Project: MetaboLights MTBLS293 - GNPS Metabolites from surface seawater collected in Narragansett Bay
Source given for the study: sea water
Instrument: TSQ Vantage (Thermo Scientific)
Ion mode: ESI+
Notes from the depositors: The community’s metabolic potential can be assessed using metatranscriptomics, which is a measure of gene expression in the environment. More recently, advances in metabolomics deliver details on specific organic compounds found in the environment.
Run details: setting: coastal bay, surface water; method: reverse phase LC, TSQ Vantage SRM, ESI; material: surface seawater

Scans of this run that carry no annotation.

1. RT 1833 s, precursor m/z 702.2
strong (>30%): 702.4 429.1 355.0 341.1
medium (5-30%): 683.6 666.8 633.5 534.5 462.6 445.1 444.5 424.5 359.0 266.9

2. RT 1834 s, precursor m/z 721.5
strong (>30%): 702.2 661.6 652.6 601.7
medium (5-30%): 705.1 702.9 663.5 635.4 584.6 516.9 489.4 471.3 467.4 331.4

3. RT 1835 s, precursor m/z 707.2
strong (>30%): 663.4 647.3 646.4 638.7
medium (5-30%): 688.5 678.5 624.7 587.2 574.4 571.0 539.2 530.2 403.5 282.3

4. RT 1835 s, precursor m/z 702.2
strong (>30%): 634.7 566.8
medium (5-30%): 685.3 643.4 625.3 498.6 446.1 430.8 429.9 429.1 371.2 362.8 355.0 281.9

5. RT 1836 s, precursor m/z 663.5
strong (>30%): 608.2 607.2 552.2
medium (5-30%): 551.2 496.2
weak (<5%): 605.4 604.6 550.5 545.3 495.3

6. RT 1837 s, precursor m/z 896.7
strong (>30%): 896.6
medium (5-30%): 639.5 613.4 319.3
weak (<5%): 878.0 843.2 836.1 828.5 760.7 692.5 662.4 639.0 625.7 559.6

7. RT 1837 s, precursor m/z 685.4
strong (>30%): 669.5 659.2 652.6 631.5 627.5 619.6 613.5 605.3 560.6 550.6 519.5 459.4 422.8 377.5

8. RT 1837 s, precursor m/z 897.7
strong (>30%): 642.6 641.4 616.5 319.1
medium (5-30%): 643.4 634.9 617.7 615.5 614.6 613.6 600.4 322.2 321.3 320.0

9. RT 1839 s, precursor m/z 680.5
strong (>30%): 663.4
medium (5-30%): 621.3 620.6 619.4 598.3 582.5 562.5 560.3 559.6 440.9 421.7 396.3 379.3 367.3

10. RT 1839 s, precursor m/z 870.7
strong (>30%): 870.7 613.4
medium (5-30%): 319.3
weak (<5%): 851.9 832.0 810.3 795.7 734.5 680.2 614.5 612.5 587.7 582.6 293.3

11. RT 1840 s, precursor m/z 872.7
strong (>30%): 872.8
medium (5-30%): 615.4 321.4
weak (<5%): 838.6 816.6 804.7 804.2 675.3 669.1 649.6 614.4 322.4 320.1 308.4

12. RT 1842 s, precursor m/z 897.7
strong (>30%): 641.4 615.5 613.5
medium (5-30%): 642.6 616.5 614.5 599.4 321.2 319.3
weak (<5%): 897.7 761.9 640.5 601.4

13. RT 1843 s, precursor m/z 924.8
strong (>30%): 924.8
medium (5-30%): 641.6 639.5
weak (<5%): 906.4 864.6 856.4 854.2 787.8 764.3 667.5 642.6 640.4 613.4 319.4

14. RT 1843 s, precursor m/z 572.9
strong (>30%): 318.8 316.9
medium (5-30%): 572.6 317.9
weak (<5%): 554.4 537.2 513.4 504.3 473.4 441.6 436.9 360.0 358.6

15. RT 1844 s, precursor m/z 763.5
strong (>30%): 703.5
medium (5-30%): 727.5 719.4 655.4 653.8 643.5 627.0 626.4 604.5 560.6 513.5 435.4 394.6 393.2

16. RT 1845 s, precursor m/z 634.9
strong (>30%): 498.7
medium (5-30%): 634.8 617.5 566.7 547.6 430.9 362.7
weak (<5%): 599.3 575.5 566.0 515.5 467.4 402.0 378.1

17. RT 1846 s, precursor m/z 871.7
strong (>30%): 871.7
medium (5-30%): 614.4
weak (<5%): 825.0 799.5 765.7 734.7 669.7 615.6 613.6 593.4 573.6 418.8 321.3 319.3

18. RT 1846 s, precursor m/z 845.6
strong (>30%): 845.6
medium (5-30%): 645.6
weak (<5%): 801.6 785.5 784.8 776.7 763.8 757.3 717.6 708.6 656.4 648.3 588.5 531.6

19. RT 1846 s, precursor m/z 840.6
strong (>30%): 840.5
medium (5-30%): 780.5
weak (<5%): 794.7 772.5 707.5 703.7 673.4 645.9 614.7 613.7 584.2 445.4 423.5 315.4

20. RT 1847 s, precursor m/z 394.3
strong (>30%): 394.3
medium (5-30%): 350.2 312.3 282.1 281.1
weak (<5%): 376.1 359.4 352.1 351.2 339.2 336.4 312.9 252.2 119.9

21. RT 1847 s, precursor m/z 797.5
strong (>30%): 797.6 495.3
medium (5-30%): 592.6 543.3
weak (<5%): 778.7 737.3 668.2 541.3 517.3 515.5 501.3

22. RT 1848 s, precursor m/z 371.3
strong (>30%): 259.0 240.9 147.0 128.9
medium (5-30%): 371.4 355.0 354.3 353.4 302.9 290.4 288.1 254.8 235.0 111.0

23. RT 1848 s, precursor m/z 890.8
strong (>30%): 890.4
medium (5-30%): 754.5 432.2
weak (<5%): 872.4 851.9 832.5 831.4 822.6 794.0 753.8 690.1 633.4 555.2 505.6

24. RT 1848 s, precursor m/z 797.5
strong (>30%): 544.4 543.3 496.3 495.3
medium (5-30%): 761.7 738.0 730.4 682.4 663.5 661.0 647.4 636.7 543.9 502.3

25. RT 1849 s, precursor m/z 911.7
strong (>30%): 911.7
medium (5-30%): 614.5
weak (<5%): 799.4 774.7 655.7 655.2 654.5 653.5 640.4 628.2 615.5 613.6 433.0 320.2

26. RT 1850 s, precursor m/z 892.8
strong (>30%): 833.4
medium (5-30%): 876.9 857.4 847.1 825.1 656.4 640.3 625.3 619.4 601.4 591.6 577.7 539.6 343.0

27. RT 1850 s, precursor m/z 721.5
strong (>30%): 494.3 493.3 469.3
medium (5-30%): 654.9 470.3
weak (<5%): 663.5 662.5 661.5 616.9 590.0 586.7 482.4 466.9 443.3

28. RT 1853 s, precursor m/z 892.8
strong (>30%): 892.9
medium (5-30%): 875.6 875.1 850.1 833.8 832.5 831.7 825.1 824.3 772.7 692.7 662.3 658.6 592.2

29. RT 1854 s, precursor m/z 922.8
strong (>30%): 922.7 639.5
medium (5-30%): 319.4
weak (<5%): 904.2 876.1 862.4 854.6 803.0 786.5 785.5 770.9 637.5 626.1 625.2

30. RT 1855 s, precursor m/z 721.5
strong (>30%): 493.2 469.3
medium (5-30%): 721.4

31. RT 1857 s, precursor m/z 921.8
strong (>30%): 921.6
medium (5-30%): 922.1 861.6
weak (<5%): 903.5 902.7 884.7 875.4 867.5 801.6 741.4 665.5 639.6 625.0 319.1

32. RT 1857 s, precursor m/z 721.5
strong (>30%): 495.3 494.3 493.3
medium (5-30%): 663.5 471.3 470.2 469.4 443.0
weak (<5%): 705.2 665.6 652.2 573.4 430.5 423.2

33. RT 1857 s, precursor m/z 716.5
strong (>30%): 716.8 700.3 699.1 695.3 671.5 657.6 551.6 549.8 543.2 538.5 474.8 461.5
medium (5-30%): 598.4 581.0

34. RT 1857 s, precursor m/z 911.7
strong (>30%): 655.4 615.5 613.5
medium (5-30%): 912.1 911.5 852.5 640.8 639.4 627.4 614.7 335.1
weak (<5%): 657.0 601.4 319.2

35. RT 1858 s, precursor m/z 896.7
strong (>30%): 896.7
medium (5-30%): 639.5 613.4 319.1
weak (<5%): 760.6 759.7 359.2

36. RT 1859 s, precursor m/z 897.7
strong (>30%): 642.5 641.6 616.5 614.6
medium (5-30%): 840.9 721.5 643.5 615.6 613.6 603.5 580.5 322.5 321.3 319.2

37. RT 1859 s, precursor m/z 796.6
strong (>30%): 796.5
medium (5-30%): 768.6 736.4 227.4
weak (<5%): 778.6 753.9 728.7 722.6 659.8 523.9 430.6 426.2 425.4 294.9

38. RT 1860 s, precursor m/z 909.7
strong (>30%): 909.6
medium (5-30%): 613.5
weak (<5%): 849.4 840.9 803.2 772.7 698.5 689.2 653.6 653.1 625.5 430.0 428.9 355.3

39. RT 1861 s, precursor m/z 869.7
strong (>30%): 613.5
medium (5-30%): 869.7 614.6 319.2
weak (<5%): 810.3 802.4 778.3 734.7 718.6 648.3 638.3 585.3 318.0

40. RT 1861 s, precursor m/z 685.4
strong (>30%): 685.6 643.4 628.2 627.2 618.4 431.2 350.8 349.7
medium (5-30%): 656.2 649.7 641.6 603.6 579.4 389.2

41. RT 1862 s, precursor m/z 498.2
strong (>30%): 336.2
medium (5-30%): 481.2 479.3 455.3 453.2 416.4 415.8 366.4 357.3 338.3 324.3 319.2 317.4 157.0

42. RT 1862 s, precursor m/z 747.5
strong (>30%): 495.3 493.3
medium (5-30%): 747.5 687.4 679.1
weak (<5%): 729.2 711.5 673.6 635.6 611.7 584.9 494.2 477.4 451.1

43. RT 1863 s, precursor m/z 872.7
strong (>30%): 872.7 615.5
weak (<5%): 870.2 854.4 772.3 742.4 736.7 655.6 616.6 600.4 573.5 538.3 321.4 320.3

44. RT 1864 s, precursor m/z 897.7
strong (>30%): 641.5 615.5 613.5
medium (5-30%): 642.5 640.6 616.3 321.3 319.2
weak (<5%): 897.7 868.1 762.9 722.3 614.5 602.7

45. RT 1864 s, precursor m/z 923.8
strong (>30%): 641.5 639.5 319.3
medium (5-30%): 906.7 864.5 788.1 748.3 720.7 640.6 627.3
weak (<5%): 878.0 830.4 625.3 320.2

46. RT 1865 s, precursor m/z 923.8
strong (>30%): 642.6 641.5 640.5 639.6
medium (5-30%): 879.8 865.6 809.6 805.3 763.7 670.7 629.7 628.1 513.4 320.3

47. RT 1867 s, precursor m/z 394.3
strong (>30%): 394.3 282.1
medium (5-30%): 376.3 350.5 281.2 225.9
weak (<5%): 367.2 353.1 351.3 330.1 326.0 298.2 258.9 252.3

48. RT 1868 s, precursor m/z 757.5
strong (>30%): 757.5 557.3
weak (<5%): 739.1 699.2 689.4 669.5 654.1 613.3 595.2 531.6 513.5 501.5 475.4 339.2

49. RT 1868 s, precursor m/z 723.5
strong (>30%): 723.5 414.4 413.3
medium (5-30%): 707.0 677.0 664.4 642.5 604.5 556.8 542.2 520.6 495.4 472.2 469.1

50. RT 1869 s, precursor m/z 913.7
strong (>30%): 913.6
medium (5-30%): 656.5 614.5 513.3
weak (<5%): 855.6 776.6 685.5 655.6 648.1 616.3 615.5 613.4 603.6 319.2

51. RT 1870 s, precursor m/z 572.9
strong (>30%): 318.9 316.9
medium (5-30%): 554.2 504.7 436.7 318.0
weak (<5%): 572.7 540.4 532.5 531.4 449.4 236.3

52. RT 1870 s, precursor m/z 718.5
strong (>30%): 718.7 683.2 658.6 582.7 582.2 562.4 446.8
medium (5-30%): 700.8 671.7 650.4 552.6 529.3 512.5 311.6

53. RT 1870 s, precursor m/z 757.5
strong (>30%): 757.6 557.4
medium (5-30%): 558.4 502.4 275.4
weak (<5%): 717.8 700.5 690.5 656.5 623.1 614.4 505.4 501.1 423.0

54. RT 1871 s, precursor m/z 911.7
strong (>30%): 911.7
medium (5-30%): 654.5 614.4 613.4
weak (<5%): 851.6 851.1 843.1 655.6 653.6 628.7 625.3 615.7 612.4 319.3

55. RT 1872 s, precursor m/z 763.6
strong (>30%): 703.4 627.1 393.5
medium (5-30%): 763.5 717.0 707.0 695.4 675.6 655.1 637.9 505.6 461.4 428.8 427.4

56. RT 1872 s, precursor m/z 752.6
strong (>30%): 692.7 684.8 633.5 609.1 227.2
medium (5-30%): 711.1 706.2 694.9 693.5 683.7 643.4 600.8 482.6 481.0

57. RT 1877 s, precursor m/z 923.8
strong (>30%): 923.7
medium (5-30%): 863.5 640.5 639.4
weak (<5%): 905.6 865.6 854.5 809.5 786.7 667.6 653.6 627.3 367.1 319.3

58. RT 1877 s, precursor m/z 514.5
strong (>30%): 514.5 233.1
medium (5-30%): 496.4 468.0 446.8 431.1 379.0 217.3
weak (<5%): 497.0 446.2 442.1 378.5 347.2 308.6

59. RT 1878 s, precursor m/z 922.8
strong (>30%): 922.7 639.4
medium (5-30%): 319.2
weak (<5%): 862.7 854.3 828.3 804.2 802.4 801.8 644.1 641.4 640.5 637.5 625.4

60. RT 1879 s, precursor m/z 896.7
strong (>30%): 896.6
medium (5-30%): 639.4 613.5 319.2
weak (<5%): 826.6 760.2 692.5 641.5 638.8 630.6 621.5 615.5 587.6 320.4
